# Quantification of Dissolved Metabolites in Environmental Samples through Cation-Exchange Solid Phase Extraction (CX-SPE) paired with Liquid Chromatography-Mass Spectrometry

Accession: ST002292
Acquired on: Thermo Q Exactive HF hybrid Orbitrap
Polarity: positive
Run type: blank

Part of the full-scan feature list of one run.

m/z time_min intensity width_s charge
132.056 7.34 1.7e4 11 -
217.089 7.34 1.5e4 6 -
105.045 7.35 1.1e5 31 -
257.151 7.35 6.8e4 19 -
429.279 7.35 2.8e4 17 -
127.062 7.35 2.1e4 11 -
198.185 7.35 2.0e4 18 -
209.128 7.35 1.8e4 7 -
656.253 7.37 1.2e5 83 1
126.077 7.37 4.4e4 20 -
146.081 7.37 4.3e4 30 -
178.108 7.37 2.5e4 15 -
250.941 7.37 2.1e4 14 -
220.133 7.37 1.7e4 5 -
174.112 7.37 1.5e4 6 -
170.096 7.37 1.5e4 8 -
214.126 7.38 5.8e4 142 -
111.044 7.38 3.5e4 18 -
372.961 7.38 2.8e4 79 -
108.081 7.38 2.2e4 27 -
313.143 7.38 2.1e4 18 -
680.994 7.38 1.8e4 12 -
522.249 7.38 1.6e4 10 -
128.071 7.40 7.4e4 27 -
117.049 7.40 7.3e4 12 -
120.056 7.40 2.2e4 19 -
138.055 7.40 1.9e4 65 -
154.123 7.40 1.9e4 10 -
106.065 7.40 1.5e4 8 -
112.040 7.41 3.7e4 19 -
427.155 7.41 2.2e4 27 -
215.088 7.41 2.2e4 11 -
145.097 7.41 2.2e4 7 -
580.190 7.41 2.2e4 12 -
412.992 7.41 2.1e4 37 -
255.207 7.41 1.9e4 6 -
227.224 7.43 3.3e4 6 -
168.063 7.43 3.0e4 21 -
101.108 7.43 2.6e4 21 -
561.082 7.43 2.2e4 5 -
91.042 7.43 2.0e4 4 -
115.050 7.43 1.8e4 6 -
130.050 7.46 3.4e4 16 -
94.053 7.46 2.1e4 10 -
396.168 7.47 5.6e4 31 -
261.160 7.47 2.4e4 9 -
196.097 7.47 2.3e4 21 -
352.047 7.47 2.0e4 20 -
193.095 7.49 8.2e4 141 -
232.062 7.49 4.0e4 139 -
579.277 7.49 3.9e4 32 -
466.990 7.49 3.6e4 29 -
474.646 7.49 3.3e4 52 -
211.294 7.49 3.0e4 32 -
430.020 7.49 2.2e4 5 -
224.099 7.49 2.1e4 10 -
590.064 7.49 2.1e4 6 -
397.398 7.49 1.9e4 7 -
140.034 7.50 5.3e4 18 -
127.050 7.50 4.4e4 22 -
189.020 7.50 2.8e4 6 -
233.915 7.50 2.5e4 67 -
170.118 7.50 2.3e4 8 -
162.112 7.50 2.2e4 6 -
198.186 7.50 2.1e4 6 -
564.259 7.50 2.1e4 20 -
462.143 7.50 1.9e4 16 -
178.986 7.50 1.8e4 6 -
272.151 7.50 1.8e4 7 -
163.123 7.50 1.7e4 12 -
394.189 7.52 2.4e4 9 -
108.056 7.52 2.2e4 25 -
489.045 7.54 8.0e4 17 -
615.262 7.54 6.9e4 141 -
391.189 7.54 4.1e4 33 -
275.103 7.54 3.7e4 10 -
106.948 7.54 3.7e4 10 -
382.201 7.54 3.5e4 54 -
456.156 7.54 2.9e4 19 -
246.134 7.54 2.8e4 74 -
164.107 7.54 2.5e4 25 -
61.068 7.54 2.4e4 24 -
156.102 7.54 2.4e4 24 -
160.108 7.54 2.1e4 41 -
166.975 7.55 8.0e4 143 -
580.687 7.55 4.3e4 13 -
504.123 7.55 4.0e4 21 -
410.183 7.55 3.6e4 79 -
142.123 7.55 2.4e4 32 -
422.202 7.55 2.2e4 53 -
403.234 7.55 2.1e4 6 -
523.232 7.55 2.1e4 25 -
550.708 7.57 6.3e4 5 2
104.969 7.57 5.8e4 16 -
227.221 7.57 4.5e4 17 -
180.832 7.57 3.5e4 16 -
135.011 7.57 3.5e4 16 -
215.088 7.57 2.8e4 13 -
130.061 7.57 2.5e4 8 -
145.995 7.57 2.0e4 8 -
